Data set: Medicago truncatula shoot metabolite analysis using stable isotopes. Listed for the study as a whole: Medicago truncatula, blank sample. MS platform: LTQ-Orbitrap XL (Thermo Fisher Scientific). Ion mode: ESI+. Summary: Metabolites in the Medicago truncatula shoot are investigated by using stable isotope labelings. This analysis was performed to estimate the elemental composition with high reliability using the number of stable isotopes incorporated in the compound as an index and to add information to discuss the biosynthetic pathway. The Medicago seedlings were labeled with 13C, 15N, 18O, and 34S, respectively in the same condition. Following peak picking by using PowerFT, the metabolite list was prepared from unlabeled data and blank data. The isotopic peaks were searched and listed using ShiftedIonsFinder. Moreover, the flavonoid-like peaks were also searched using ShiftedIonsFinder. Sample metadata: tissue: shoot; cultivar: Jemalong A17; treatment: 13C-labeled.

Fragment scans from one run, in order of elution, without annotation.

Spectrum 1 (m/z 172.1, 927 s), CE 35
127.1:1000; 128.1:107; 157.1:55

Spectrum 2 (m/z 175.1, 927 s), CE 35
128.1:1000; 158.1:41

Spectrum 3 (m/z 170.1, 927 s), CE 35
124.1:1000; 123.1:877; 153.1:86

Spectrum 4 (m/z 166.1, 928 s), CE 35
120.1:1000; 121.1:84; 149.1:43

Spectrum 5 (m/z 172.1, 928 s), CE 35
127.1:1000; 128.1:116; 157.1:48

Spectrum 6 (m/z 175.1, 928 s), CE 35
128.0:1000; 158.2:55

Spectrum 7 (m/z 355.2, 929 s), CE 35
182.1:1000; 337.1:530; 164.2:113; 336.4:106; 319.2:104

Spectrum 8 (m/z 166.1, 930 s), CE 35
120.1:1000; 121.1:77; 149.1:45

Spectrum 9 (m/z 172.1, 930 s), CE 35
127.1:1000; 128.1:127; 157.1:55

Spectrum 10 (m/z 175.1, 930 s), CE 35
128.1:1000; 158.1:51

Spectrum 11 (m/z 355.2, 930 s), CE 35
182.1:1000; 337.1:571; 164.2:110; 319.2:101; 336.4:69; 302.3:22

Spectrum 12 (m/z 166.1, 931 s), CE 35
120.1:1000; 121.0:88; 149.1:51; 125.9:49

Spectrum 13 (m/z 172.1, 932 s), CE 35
127.1:1000; 128.1:91; 157.1:44

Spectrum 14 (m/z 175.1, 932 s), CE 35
128.1:1000; 158.1:59

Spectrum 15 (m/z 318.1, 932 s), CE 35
285.0:1000; 302.2:115; 239.2:105; 237.1:102; 303.1:73; 267.1:72; 254.9:67; 257.1:55; 274.0:35; 310.9:28

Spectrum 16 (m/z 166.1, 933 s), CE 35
120.0:1000; 125.9:80; 121.1:77; 149.1:44

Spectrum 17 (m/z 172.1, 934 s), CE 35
127.1:1000; 128.1:109; 157.1:53

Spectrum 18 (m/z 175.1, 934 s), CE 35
128.1:1000; 158.1:65; 157.1:22

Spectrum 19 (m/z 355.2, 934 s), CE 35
182.1:1000; 337.0:758; 164.0:116; 319.1:98; 310.2:59; 346.0:48; 309.3:33; 338.2:29; 311.2:26; 302.2:22

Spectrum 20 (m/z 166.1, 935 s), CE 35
120.0:1000; 126.0:108; 121.1:79; 149.1:56; 144.2:22

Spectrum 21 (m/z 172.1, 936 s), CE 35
127.1:1000; 128.0:122; 157.1:55

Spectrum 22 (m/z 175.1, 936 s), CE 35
128.1:1000; 158.1:73; 157.1:28

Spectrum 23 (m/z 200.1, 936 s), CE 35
183.1:1000; 141.1:474; 140.1:196; 155.1:168; 123.1:44; 137.2:35; 165.2:33; 154.1:30; 160.0:24; 184.1:21

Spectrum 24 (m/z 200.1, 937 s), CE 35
182.1:1000; 140.1:720; 183.1:349; 154.1:219; 141.1:158; 159.0:78; 155.2:72; 158.0:69; 122.1:66; 139.2:50

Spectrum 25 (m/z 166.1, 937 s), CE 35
120.1:1000; 149.0:50

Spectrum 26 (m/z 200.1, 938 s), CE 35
183.0:1000; 141.1:412; 140.2:256; 155.1:171; 123.1:45; 154.1:39; 137.1:37; 165.1:25; 184.0:23; 139.3:21

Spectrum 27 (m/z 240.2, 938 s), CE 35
195.1:1000; 222.2:36

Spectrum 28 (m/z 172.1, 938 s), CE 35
127.1:1000; 128.1:126; 157.1:54; 156.2:26; 132.0:24

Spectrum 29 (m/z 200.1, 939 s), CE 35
182.0:1000; 140.0:660; 183.1:331; 154.1:190; 141.2:165; 159.1:114; 155.1:79; 122.1:69; 158.0:66; 136.2:47

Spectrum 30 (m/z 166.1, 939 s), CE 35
120.1:1000; 149.1:46

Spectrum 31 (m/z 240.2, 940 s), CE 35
195.1:1000; 222.1:31

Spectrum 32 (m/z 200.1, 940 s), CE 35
183.1:1000; 141.0:470; 140.1:206; 155.1:191; 154.0:49; 137.2:39; 123.1:37; 160.0:37; 182.3:33; 165.2:29

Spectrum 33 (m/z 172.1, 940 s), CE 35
127.1:1000; 128.1:125; 157.0:68; 132.1:28; 156.0:25

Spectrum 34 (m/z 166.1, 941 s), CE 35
120.0:1000; 125.9:202; 121.1:86; 149.1:62

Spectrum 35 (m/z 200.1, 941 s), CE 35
182.1:1000; 140.1:617; 154.1:184; 159.0:147; 122.1:59; 139.3:49; 136.1:39; 164.1:30; 74.0:24

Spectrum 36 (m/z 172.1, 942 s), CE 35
127.1:1000; 128.1:128; 157.1:67; 132.0:28; 156.1:20

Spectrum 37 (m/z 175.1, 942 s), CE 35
128.1:1000; 158.1:102; 157.1:35; 130.0:35; 122.1:28

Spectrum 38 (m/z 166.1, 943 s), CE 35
120.0:1000; 125.9:230; 121.1:84; 149.1:56

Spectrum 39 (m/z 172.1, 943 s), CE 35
127.1:1000; 128.1:126; 157.1:63; 132.1:31; 156.1:21

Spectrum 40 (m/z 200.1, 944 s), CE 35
182.1:1000; 140.1:585; 158.9:449; 154.1:159; 74.1:76; 122.1:62; 190.8:45; 136.1:42; 183.2:39; 139.2:37

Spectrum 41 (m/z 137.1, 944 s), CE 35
90.0:1000; 95.0:68; 120.0:49; 118.9:46; 81.1:45; 91.0:44; 109.0:41; 116.3:22

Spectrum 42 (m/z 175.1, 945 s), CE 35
128.1:1000; 158.1:114; 130.0:54; 157.1:40; 122.0:23

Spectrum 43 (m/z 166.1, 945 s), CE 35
120.1:1000; 125.9:263; 121.1:91; 149.0:58

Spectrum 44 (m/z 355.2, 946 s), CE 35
337.1:1000; 182.0:454; 164.1:44; 319.2:33; 302.1:31

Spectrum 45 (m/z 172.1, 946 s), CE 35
127.1:1000; 128.1:119; 157.1:66; 132.1:38; 156.1:24

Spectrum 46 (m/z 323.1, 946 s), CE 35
217.1:1000; 156.1:238; 235.1:223; 173.1:207; 305.2:206; 120.0:193; 287.2:82; 218.1:77; 279.2:52; 278.3:52

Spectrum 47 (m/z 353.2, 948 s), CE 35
337.0:1000; 182.0:337; 338.1:39; 319.1:37; 164.1:29

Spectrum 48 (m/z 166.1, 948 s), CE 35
120.1:1000; 149.1:44

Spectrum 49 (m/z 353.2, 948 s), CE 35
338.1:1000; 183.0:230; 337.4:226; 182.1:224; 320.1:50; 165.1:22; 303.2:22; 339.2:22; 164.1:21

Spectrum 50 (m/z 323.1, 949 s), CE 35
217.1:1000; 305.2:308; 235.1:238; 156.1:224; 120.0:212; 173.1:208; 287.2:205; 209.1:150; 277.2:91; 279.2:91

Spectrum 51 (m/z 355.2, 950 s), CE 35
337.1:1000; 182.1:324; 338.1:62; 319.2:30; 164.2:29

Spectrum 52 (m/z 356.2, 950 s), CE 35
338.2:1000; 337.5:457; 182.1:279; 183.1:264; 320.2:47; 164.1:28; 303.3:24; 165.2:24; 339.2:21; 321.3:21

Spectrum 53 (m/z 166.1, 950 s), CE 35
120.0:1000; 149.1:34

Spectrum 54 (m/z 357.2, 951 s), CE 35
339.1:1000; 184.1:141; 183.1:128; 182.0:86; 321.2:34; 322.3:22; 304.3:22; 340.1:20

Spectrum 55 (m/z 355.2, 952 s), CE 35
337.0:1000; 182.1:332; 319.2:40; 164.2:31; 338.0:21; 302.2:21

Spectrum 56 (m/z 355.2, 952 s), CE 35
338.1:1000; 183.2:203; 182.1:178; 337.5:160; 320.2:63

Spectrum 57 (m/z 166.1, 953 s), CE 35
120.1:1000; 149.0:53

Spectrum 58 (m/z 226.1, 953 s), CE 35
210.1:1000; 192.2:282; 93.1:246; 92.1:127; 181.2:89; 187.0:50; 182.2:49; 120.0:32; 119.1:21

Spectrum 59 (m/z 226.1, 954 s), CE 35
210.1:1000; 192.3:275; 93.0:222; 92.0:129; 181.2:83; 186.9:41; 182.2:38; 119.1:24; 120.1:24

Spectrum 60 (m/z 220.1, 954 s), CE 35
202.1:1000; 90.0:398; 184.1:278; 174.1:46; 116.0:46; 72.0:32

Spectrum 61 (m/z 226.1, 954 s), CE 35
209.2:1000; 191.1:232; 92.1:139; 93.1:113; 116.1:76; 180.2:59; 181.2:53; 91.1:49; 119.1:22

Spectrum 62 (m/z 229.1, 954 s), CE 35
211.2:1000; 93.0:357; 193.2:298; 182.2:141; 183.2:55; 120.1:42; 75.1:28

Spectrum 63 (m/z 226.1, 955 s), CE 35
210.1:1000; 192.2:282; 93.0:226; 92.1:133; 181.2:83; 187.0:50; 182.2:32; 120.0:28; 119.0:22

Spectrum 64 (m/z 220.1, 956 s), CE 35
202.2:1000; 90.1:364; 184.2:286; 116.0:54; 174.2:49; 72.0:30

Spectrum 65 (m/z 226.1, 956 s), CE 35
209.1:1000; 191.2:241; 92.0:138; 93.0:119; 91.0:52; 180.1:47; 181.1:42; 116.1:37; 119.0:21

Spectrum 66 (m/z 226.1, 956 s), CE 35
208.1:1000; 190.2:256; 90.0:139; 92.0:97; 93.0:70; 91.0:67; 179.2:56; 180.2:34; 117.0:22

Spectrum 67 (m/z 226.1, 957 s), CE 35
210.2:1000; 192.1:307; 93.0:236; 92.0:132; 181.2:95; 182.1:50; 187.0:49; 120.0:25

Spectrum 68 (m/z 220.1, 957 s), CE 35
202.2:1000; 90.0:381; 184.1:295; 174.2:56; 116.1:46; 72.0:22

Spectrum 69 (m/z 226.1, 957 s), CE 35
209.1:1000; 191.2:247; 93.0:144; 92.0:142; 180.2:70; 181.2:59; 91.1:50; 116.1:30

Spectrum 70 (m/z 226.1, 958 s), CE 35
208.1:1000; 190.2:295; 90.0:138; 92.0:100; 93.0:67; 91.0:64; 179.2:64; 180.2:50

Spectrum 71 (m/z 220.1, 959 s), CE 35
202.1:1000; 90.1:389; 184.2:313; 174.2:60; 116.1:50; 72.0:27

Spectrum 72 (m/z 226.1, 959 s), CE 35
210.2:1000; 192.2:294; 93.0:227; 181.1:182; 187.0:153; 92.0:137; 182.1:98; 211.1:26; 119.1:24; 120.0:20

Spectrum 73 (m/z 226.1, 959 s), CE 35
209.1:1000; 191.1:245; 92.0:136; 93.1:134; 180.2:120; 181.2:106; 91.0:53; 116.1:30; 119.1:22

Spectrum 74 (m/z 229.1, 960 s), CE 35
211.1:1000; 182.2:566; 93.0:367; 193.2:295; 183.2:243; 120.1:53; 212.2:47; 75.1:29

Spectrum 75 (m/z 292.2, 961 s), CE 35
247.2:1000; 246.5:97; 248.2:66; 142.1:41; 141.0:34

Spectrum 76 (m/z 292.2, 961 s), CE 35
246.2:1000; 247.2:132; 141.1:30

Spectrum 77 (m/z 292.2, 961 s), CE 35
245.2:1000; 246.2:216; 247.1:31; 140.1:27; 274.2:26; 141.1:24; 172.2:21; 184.2:21

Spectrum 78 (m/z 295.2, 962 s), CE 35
248.3:1000; 142.1:64; 247.3:40; 186.2:33

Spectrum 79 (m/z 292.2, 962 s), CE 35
247.2:1000; 246.5:82; 248.3:61; 142.1:30; 141.1:23

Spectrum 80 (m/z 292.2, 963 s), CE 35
246.2:1000; 247.2:126; 141.1:29; 142.2:22; 185.1:20

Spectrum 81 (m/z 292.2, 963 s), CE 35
245.2:1000; 246.2:241; 141.1:27; 247.3:24; 274.1:23; 140.1:22

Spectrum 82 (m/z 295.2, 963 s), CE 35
248.2:1000; 247.2:115; 142.1:63; 186.1:31

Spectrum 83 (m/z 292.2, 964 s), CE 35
247.2:1000; 246.3:175; 248.3:57; 142.1:37; 141.2:29; 185.2:20

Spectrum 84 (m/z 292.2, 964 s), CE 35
246.2:1000; 247.2:139; 141.1:32; 142.1:24

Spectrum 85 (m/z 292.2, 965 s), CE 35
245.2:1000; 246.2:223; 141.1:32; 274.2:31; 247.1:29; 140.1:26; 244.4:22; 184.2:21

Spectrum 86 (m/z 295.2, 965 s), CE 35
248.2:1000; 142.1:57; 186.2:36; 277.2:29

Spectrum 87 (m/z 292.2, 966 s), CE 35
247.3:1000; 248.3:59; 142.1:38; 276.1:28; 141.1:28; 246.3:26; 185.2:22

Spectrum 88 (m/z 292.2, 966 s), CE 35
246.2:1000; 247.2:126; 275.2:43; 141.1:32; 142.1:24; 185.1:21

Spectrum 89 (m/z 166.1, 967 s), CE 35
120.0:1000; 149.1:46

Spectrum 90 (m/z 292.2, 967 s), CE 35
245.3:1000; 246.3:215; 274.2:92; 247.1:53; 275.0:30; 140.3:30; 248.1:26; 141.1:21

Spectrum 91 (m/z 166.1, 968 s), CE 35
120.2:1000; 149.1:33

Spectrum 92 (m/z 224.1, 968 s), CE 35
206.0:1000; 177.1:114; 196.2:41; 209.2:32; 162.0:26; 178.2:25; 183.0:23

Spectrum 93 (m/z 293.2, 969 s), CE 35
246.2:1000; 275.1:182; 247.3:169; 276.1:32; 141.1:31; 284.0:30; 265.3:27; 243.3:25; 184.1:21; 142.2:20

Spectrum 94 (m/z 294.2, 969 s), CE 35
247.2:1000; 276.2:149; 248.3:91; 249.2:77; 277.1:42; 265.5:41; 142.1:36; 279.4:30; 266.2:26; 252.4:24

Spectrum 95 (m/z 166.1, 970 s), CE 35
120.1:1000; 149.0:53; 148.0:20

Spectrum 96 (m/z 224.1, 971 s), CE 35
206.1:1000; 177.0:92; 162.0:75; 196.2:43; 163.1:40; 209.2:33; 183.0:32; 178.1:28

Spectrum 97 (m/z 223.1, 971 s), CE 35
205.1:1000; 176.1:72; 177.1:70; 161.0:32; 162.1:31; 175.2:25

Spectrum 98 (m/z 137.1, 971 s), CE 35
90.0:1000; 120.0:65; 119.0:54; 95.0:53; 91.1:46; 81.1:39; 109.1:32

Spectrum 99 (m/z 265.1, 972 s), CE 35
248.1:1000; 247.4:541; 208.2:475; 209.2:474; 159.0:469; 235.5:349; 149.2:293; 249.3:288; 122.0:261; 236.3:252

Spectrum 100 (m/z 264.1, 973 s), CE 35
208.2:1000; 235.9:641; 246.3:258; 222.1:209; 207.3:205; 264.1:163; 249.2:161; 235.0:157; 247.2:77; 219.2:69
